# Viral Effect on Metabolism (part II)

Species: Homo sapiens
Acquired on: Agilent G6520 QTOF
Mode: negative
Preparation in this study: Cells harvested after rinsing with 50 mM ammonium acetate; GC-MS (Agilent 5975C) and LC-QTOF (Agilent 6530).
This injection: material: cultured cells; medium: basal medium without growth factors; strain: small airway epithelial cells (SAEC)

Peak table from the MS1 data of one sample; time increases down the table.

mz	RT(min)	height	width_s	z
569.218	28.90	2.1e3	81	-
248.061	28.92	2.3e3	5	-
195.041	28.93	2.5e3	13	-
223.029	28.93	2.0e3	23	-
487.284	28.93	1.8e3	39	-
504.235	28.95	3.1e3	158	-
286.053	28.97	3.7e3	4	-
372.112	28.97	1.8e3	11	-
194.059	28.98	2.6e3	120	-
248.065	28.98	2.5e3	17	-
391.242	28.98	2.5e3	64	-
383.122	28.98	2.3e3	14	-
326.190	28.98	2.2e3	114	-
307.167	28.98	2.1e3	16	-
315.252	28.98	2.1e3	26	-
285.259	28.98	1.8e3	25	-
430.251	29.02	2.0e3	100	-
417.265	29.05	1.9e3	5	-
325.029	29.07	3.8e3	193	-
489.299	29.07	2.0e3	9	-
289.123	29.07	1.7e3	29	-
555.205	29.10	2.6e3	21	-
195.038	29.10	2.5e3	13	-
347.201	29.10	2.2e3	14	-
463.291	29.12	2.4e3	29	-
309.178	29.12	1.9e3	8	-
365.230	29.17	2.5e3	14	-
137.031	29.17	1.8e3	78	-
297.243	29.18	1.9e3	47	-
294.986	29.23	2.3e3	162	-
417.265	29.23	2.0e3	4	-
377.189	29.25	2.0e3	4	-
476.310	29.25	1.9e3	71	-
315.248	29.25	1.8e3	27	-
347.196	29.27	1.9e3	12	-
307.020	29.28	2.1e3	16	-
277.051	29.28	1.8e3	10	-
327.018	29.28	1.7e3	34	-
248.060	29.30	2.7e3	24	-
287.225	29.30	2.1e3	61	-
